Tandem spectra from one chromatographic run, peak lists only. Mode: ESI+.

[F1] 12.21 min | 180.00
73.0284 <62> / 81.0688 <43> / 108.0799 <100> / 136.0842 <84> / 138.9582 <85>

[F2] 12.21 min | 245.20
67.0515 <16> / 69.0692 <5> / 83.0841 <10> / 112.9885 <18> / 132.0916 <6> / 141.0677 <20> /
145.0963 <7> / 169.1167 <14> / 175.8710 <22> / 185.1381 <23> / 203.8709 <39> / 209.1706 <12> /
227.1779 <100> / 245.2032 <17>

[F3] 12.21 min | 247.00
91.0506 <17> / 124.0839 <20> / 125.0547 <5> / 125.0954 <20> / 171.1011 <84> / 187.1467 <18> /
229.1453 <100>

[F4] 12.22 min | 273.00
69.0689 <5> / 70.0676 <5> / 95.0836 <13> / 95.0934 <4> / 100.0766 <8> / 109.1070 <9> /
122.9703 <14> / 124.1141 <7> / 129.0697 <9> / 159.0806 <11> / 164.8721 <11> / 175.1520 <6> /
192.1854 <9> / 203.0977 <12> / 209.2031 <12> / 228.1895 <25> / 237.2004 <37> / 255.0950 <7> /
255.2135 <80> / 255.2480 <100>

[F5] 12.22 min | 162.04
57.9356 <9> / 70.0625 <5> / 73.0282 <100> / 92.0594 <6> / 99.9686 <10> / 106.0588 <7> /
116.0684 <34>

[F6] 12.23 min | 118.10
55.9342 <13> / 58.0649 <100> / 59.0728 <20> / 59.9295 <10> / 61.9270 <5> / 71.9286 <16> /
72.9366 <58> / 76.9356 <8> / 89.9386 <19>

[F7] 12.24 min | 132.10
55.9364 <21> / 56.9348 <12> / 62.9298 <100> / 71.9274 <82> / 72.9317 <55> / 72.9380 <38> /
73.9360 <19> / 87.9201 <15> / 90.9012 <43> / 103.9547 <42> / 113.9545 <41>

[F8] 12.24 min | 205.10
65.0357 <15> / 67.0563 <41> / 77.0404 <11> / 79.0505 <22> / 91.0484 <18> / 91.0558 <100> /
107.0898 <6> / 115.0539 <60> / 116.0639 <7> / 117.0716 <27> / 121.0231 <21> / 131.0865 <29> /
145.1005 <38> / 149.0221 <53> / 169.0993 <8> / 187.1391 <9>

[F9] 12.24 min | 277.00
55.0530 <10> / 67.0528 <16> / 79.0528 <15> / 81.0666 <19> / 91.0533 <26> / 93.0687 <17> /
105.0708 <12> / 107.0810 <9> / 123.0791 <6> / 137.0591 <32> / 141.0761 <10> / 147.0784 <5> /
148.0819 <10> / 203.1068 <12> / 231.2054 <9> / 259.1259 <100>

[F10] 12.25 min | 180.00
77.0385 <30> / 81.0560 <41> / 96.0815 <100> / 136.0859 <99> / 137.0786 <27> / 152.9933 <14>

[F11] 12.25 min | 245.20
55.0144 <15> / 55.0600 <45> / 67.0528 <33> / 67.0604 <25> / 77.0348 <9> / 79.0533 <27> /
81.0776 <90> / 91.0532 <38> / 93.0658 <19> / 105.0654 <41> / 110.9741 <21> / 128.0655 <34> /
157.9875 <88> / 203.8588 <100> / 216.8838 <66> / 227.1528 <45> / 227.1784 <91>

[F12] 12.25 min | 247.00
91.0559 <8> / 97.1018 <4> / 105.0719 <4> / 117.0676 <35> / 119.0829 <24> / 124.0858 <5> /
131.0865 <61> / 145.0988 <26> / 159.1144 <11> / 171.1023 <11> / 171.1077 <35> / 171.1137 <11> /
187.1509 <39> / 201.1589 <38> / 201.1666 <12> / 211.1439 <32> / 229.0993 <20> / 229.1278 <33> /
229.1395 <100> / 229.1544 <66>

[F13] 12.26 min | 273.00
55.0182 <20> / 121.0989 <5> / 125.0555 <5> / 128.0589 <7> / 137.0615 <5> / 147.0402 <5> /
201.0971 <11> / 213.0908 <10> / 227.1148 <26> / 254.8697 <7> / 255.1005 <100> / 255.2605 <7>

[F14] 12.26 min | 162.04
57.9363 <15> / 70.0638 <22> / 73.0287 <100> / 99.9652 <7> / 116.0712 <40> / 144.0620 <8> /
146.0706 <6> / 146.0971 <15>

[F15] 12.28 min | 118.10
55.9341 <21> / 58.0643 <100> / 59.0731 <13> / 59.9287 <7> / 61.9298 <5> / 71.9287 <19> /
72.9366 <54> / 76.9317 <9> / 89.9415 <15>

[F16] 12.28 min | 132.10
55.9370 <19> / 56.0517 <12> / 61.9309 <21> / 62.9290 <100> / 62.9833 <7> / 63.9272 <20> /
72.9277 <32> / 72.9360 <36> / 73.9379 <28> / 84.9369 <15> / 89.9348 <39> / 90.9017 <55> /
90.9416 <16> / 102.9516 <13>

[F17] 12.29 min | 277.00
55.0556 <8> / 67.0611 <4> / 77.0405 <5> / 79.0519 <11> / 93.0686 <10> / 121.1028 <11> /
133.0580 <12> / 157.1036 <6> / 189.0863 <11> / 199.0338 <11> / 203.0788 <11> / 231.1004 <8> /
231.1391 <20> / 231.1687 <18> / 259.1268 <100> / 259.1710 <45>

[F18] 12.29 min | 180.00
94.0621 <60> / 96.0823 <100> / 108.0776 <95> / 120.0778 <12> / 138.1252 <53> / 138.9675 <53>

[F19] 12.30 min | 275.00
55.0546 <11> / 69.0698 <4> / 79.0527 <4> / 83.0854 <4> / 97.1005 <6> / 107.0852 <5> /
125.0953 <27> / 171.1010 <62> / 221.1522 <8> / 239.1636 <6> / 257.1735 <100>

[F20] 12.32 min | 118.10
55.9332 <13> / 58.0645 <100> / 59.0741 <33> / 59.9279 <8> / 71.9289 <17> / 72.9362 <53> /
76.9322 <10> / 89.9393 <12>

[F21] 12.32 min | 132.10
55.9359 <16> / 56.9361 <4> / 62.9298 <100> / 71.9274 <38> / 72.9353 <23> / 73.9372 <21> /
89.9357 <31> / 103.9530 <34>

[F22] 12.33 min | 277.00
67.0556 <20> / 79.0570 <24> / 83.0830 <13> / 119.0846 <19> / 131.0790 <8> / 133.0996 <4> /
135.1159 <21> / 185.0519 <14> / 235.1716 <49> / 259.1184 <11> / 259.1332 <54> / 259.1824 <100>

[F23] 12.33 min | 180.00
91.0561 <41> / 108.0817 <100> / 138.1277 <25> / 138.9609 <50>

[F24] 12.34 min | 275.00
55.0548 <13> / 79.0540 <4> / 81.0681 <4> / 97.1002 <9> / 125.0948 <25> / 135.0802 <5> /
143.1103 <8> / 171.0998 <45> / 199.1330 <6> / 221.1542 <8> / 229.1387 <5> / 239.1613 <7> /
257.1726 <100>

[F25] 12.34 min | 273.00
67.0562 <57> / 81.0689 <39> / 91.0588 <41> / 95.0846 <25> / 96.0872 <34> / 117.0722 <19> /
118.9175 <28> / 129.0680 <29> / 133.0988 <20> / 141.0688 <31> / 143.0962 <41> / 145.0599 <42> /
153.0275 <43> / 164.8642 <33> / 172.1148 <23> / 209.1194 <100> / 255.1020 <55> / 255.1651 <14> /
255.1764 <28>

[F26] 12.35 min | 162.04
56.9670 <5> / 57.9379 <7> / 58.9425 <7> / 70.0681 <31> / 72.0428 <6> / 73.0276 <100> /
116.0465 <5> / 116.0691 <46> / 116.0782 <22> / 117.0614 <5>

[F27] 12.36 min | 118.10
55.9341 <21> / 58.0649 <100> / 59.0741 <26> / 59.9312 <15> / 61.9276 <5> / 71.9287 <16> /
72.9373 <43> / 76.9307 <27> / 89.9405 <12>

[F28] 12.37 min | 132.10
61.9259 <4> / 62.9292 <100> / 71.9295 <15> / 72.9358 <51> / 73.9376 <19> / 79.0532 <5> /
89.9374 <32> / 90.9020 <29> / 90.9412 <21> / 103.9542 <18>

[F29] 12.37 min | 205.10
69.0693 <8> / 87.9368 <19> / 105.0373 <31> / 115.0481 <21> / 115.0566 <64> / 121.0302 <44> /
121.0581 <44> / 123.0813 <100> / 129.0698 <23> / 131.0838 <57> / 145.1023 <24> / 149.0170 <67> /
149.0273 <12> / 187.0724 <27>

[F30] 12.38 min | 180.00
73.0298 <55> / 79.0532 <38> / 120.9479 <47> / 138.0952 <100>

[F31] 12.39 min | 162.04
57.9343 <6> / 70.0637 <9> / 73.0282 <100> / 116.0741 <26>

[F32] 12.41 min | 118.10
55.9352 <15> / 57.9364 <8> / 58.0652 <100> / 59.0721 <17> / 59.9309 <17> / 71.9295 <12> /
72.9367 <46> / 76.9336 <13> / 89.9403 <10>

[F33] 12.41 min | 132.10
55.9335 <12> / 61.9269 <10> / 62.9282 <100> / 62.9840 <17> / 71.9265 <6> / 72.9350 <60> /
73.9349 <13> / 77.0385 <9> / 89.9391 <12> / 90.9020 <33> / 90.9387 <6> / 103.9561 <22>

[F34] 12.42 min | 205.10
55.9344 <19> / 77.0357 <55> / 91.0532 <72> / 115.0536 <95> / 116.0622 <14> / 123.0774 <98> /
133.1049 <58> / 145.0994 <46> / 147.1145 <15> / 149.0201 <100> / 149.0305 <31>

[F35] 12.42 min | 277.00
57.0704 <9> / 67.0552 <31> / 91.0552 <37> / 107.0868 <24> / 126.0148 <39> / 129.0709 <39> /
143.0831 <9> / 152.0569 <28> / 161.0957 <10> / 171.1371 <51> / 172.9904 <10> / 173.1214 <20> /
184.0686 <21> / 189.1290 <11> / 205.0947 <33> / 231.0986 <35> / 235.1690 <94> / 259.0346 <49> /
259.1267 <100> / 259.1355 <37> / 259.1561 <37> / 259.1695 <31>

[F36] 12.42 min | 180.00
51.0242 <62> / 54.9831 <32> / 57.9327 <66> / 111.9853 <23> / 124.0761 <72> / 134.0985 <100> /
165.1284 <83>

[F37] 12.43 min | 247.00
83.0841 <7> / 124.0840 <7> / 125.0940 <7> / 131.0787 <18> / 159.1177 <13> / 171.1042 <30> /
173.1275 <4> / 176.8586 <8> / 177.1243 <5> / 185.1272 <6> / 187.1493 <6> / 205.1169 <9> /
205.8591 <12> / 229.1412 <100> / 230.1451 <14>

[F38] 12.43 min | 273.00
67.0529 <5> / 96.9598 <6> / 98.9723 <18> / 110.9726 <4> / 112.9871 <14> / 122.9739 <10> /
136.9893 <7> / 149.1278 <6> / 152.9923 <18> / 153.0190 <4> / 156.9788 <16> / 167.0868 <4> /
170.9929 <21> / 172.0019 <7> / 175.1491 <4> / 185.0095 <17> / 199.0273 <9> / 227.0188 <5> /
255.0513 <100> / 255.0931 <8> / 255.2484 <10>

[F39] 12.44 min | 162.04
57.9372 <7> / 70.0652 <17> / 72.0457 <5> / 73.0289 <100> / 116.0686 <53> / 144.0651 <4>

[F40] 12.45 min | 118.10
55.9342 <19> / 58.0654 <100> / 59.0716 <22> / 59.9301 <21> / 61.9277 <7> / 71.9287 <21> /
72.9358 <39> / 76.9322 <14> / 89.9388 <21> / 116.0586 <4>

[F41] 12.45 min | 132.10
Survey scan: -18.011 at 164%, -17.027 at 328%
51.9367 <7> / 55.9323 <7> / 61.9272 <15> / 62.9285 <100> / 63.9272 <11> / 72.9299 <8> /
72.9382 <26> / 73.9384 <22> / 89.9361 <9> / 90.9017 <27> / 90.9765 <9> / 103.9569 <44>

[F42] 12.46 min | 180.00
56.9583 <7> / 56.9647 <7> / 57.9362 <48> / 78.0441 <8> / 79.0505 <40> / 81.0008 <8> /
96.9593 <35> / 98.9782 <36> / 108.0788 <47> / 119.0097 <10> / 124.9623 <40> / 136.0788 <42> /
136.1225 <10> / 153.0255 <100> / 156.9760 <23>

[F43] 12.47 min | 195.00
55.0511 <6> / 65.0366 <5> / 67.0532 <9> / 69.0706 <14> / 77.0401 <46> / 79.0512 <10> /
91.0535 <13> / 93.0658 <7> / 95.0483 <63> / 95.0872 <11> / 97.0636 <7> / 105.0679 <15> /
121.0305 <100> / 121.1011 <31> / 123.1223 <12> / 125.0633 <8> / 135.0741 <19> / 138.0715 <26> /
149.0604 <25> / 149.1340 <55> / 152.0597 <18> / 163.0721 <21> / 167.0726 <72> / 167.0863 <10> /
177.0900 <12> / 177.1001 <10> / 177.1320 <10> / 177.1574 <5>

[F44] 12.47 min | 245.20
67.0500 <8> / 74.9358 <48> / 81.0713 <17> / 91.0521 <71> / 93.0681 <36> / 98.9641 <37> /
111.0812 <49> / 115.9658 <40> / 117.0667 <10> / 123.1089 <21> / 129.0711 <85> / 131.0772 <43> /
133.0969 <22> / 142.0722 <100> / 145.0979 <11> / 155.0885 <35> / 227.1399 <14> / 227.1840 <42>

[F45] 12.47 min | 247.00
55.0548 <9> / 95.0844 <11> / 107.0854 <12> / 124.0920 <4> / 125.0531 <4> / 125.1004 <13> /
148.0809 <9> / 171.0970 <64> / 185.1302 <16> / 187.1422 <32> / 201.1290 <22> / 201.1620 <6> /
205.8615 <25> / 211.1427 <17> / 229.1384 <100> / 229.1622 <18> / 247.0034 <12>

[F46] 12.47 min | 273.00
57.9356 <12> / 91.0565 <10> / 95.0868 <13> / 96.9564 <14> / 98.9761 <12> / 107.0847 <7> /
112.9893 <26> / 116.9477 <11> / 122.9740 <25> / 124.9896 <23> / 125.9996 <12> / 131.0869 <8> /
139.0040 <8> / 140.9933 <12> / 151.1567 <13> / 152.9946 <8> / 154.9980 <16> / 156.9807 <12> /
161.0664 <9> / 170.9938 <34> / 185.0139 <22> / 198.1016 <10> / 199.0339 <10> / 227.1431 <10> /
255.0482 <100> / 255.0784 <11> / 255.0983 <8> / 255.1929 <8>

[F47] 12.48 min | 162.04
58.9456 <5> / 73.0278 <100> / 77.0373 <5> / 78.0447 <6> / 91.0464 <7> / 93.0711 <7> /
116.0703 <63> / 132.0883 <6> / 147.0983 <8>

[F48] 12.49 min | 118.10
55.9339 <21> / 58.0648 <100> / 59.0714 <25> / 59.9293 <12> / 61.9285 <4> / 71.9277 <22> /
72.9365 <56> / 76.9309 <8> / 89.9357 <8>

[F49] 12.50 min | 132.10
55.9348 <11> / 57.9339 <6> / 61.9259 <7> / 62.9288 <100> / 71.9312 <6> / 72.9366 <23> /
72.9431 <4> / 73.9360 <17> / 90.9062 <19> / 102.9578 <5> / 103.9529 <15>

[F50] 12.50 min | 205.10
55.0574 <46> / 60.0447 <36> / 65.0368 <38> / 77.0376 <41> / 91.0578 <45> / 103.0509 <64> /
115.0510 <34> / 115.0611 <84> / 117.0704 <34> / 117.9587 <17> / 123.0837 <35> / 127.0522 <35> /
144.0905 <38> / 145.0995 <57> / 149.0172 <57> / 163.0690 <100>

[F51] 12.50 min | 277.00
55.0563 <44> / 69.0732 <25> / 77.0373 <39> / 79.0511 <13> / 91.0548 <100> / 107.0795 <46> /
119.0535 <65> / 128.0661 <68> / 131.0840 <69> / 131.0949 <17> / 133.0968 <86> / 142.0778 <36> /
173.1261 <59> / 175.1107 <40> / 183.0332 <20> / 189.1250 <93> / 199.0320 <95> / 215.1343 <66> /
231.1246 <68> / 231.1847 <23> / 249.1755 <47> / 259.1440 <96> / 262.0847 <73>

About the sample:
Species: Mus musculus
Mass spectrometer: ABI Sciex 5600 TripleTOF
Genotype: wild type
Material: serum
Treatment: none (chow diet)
This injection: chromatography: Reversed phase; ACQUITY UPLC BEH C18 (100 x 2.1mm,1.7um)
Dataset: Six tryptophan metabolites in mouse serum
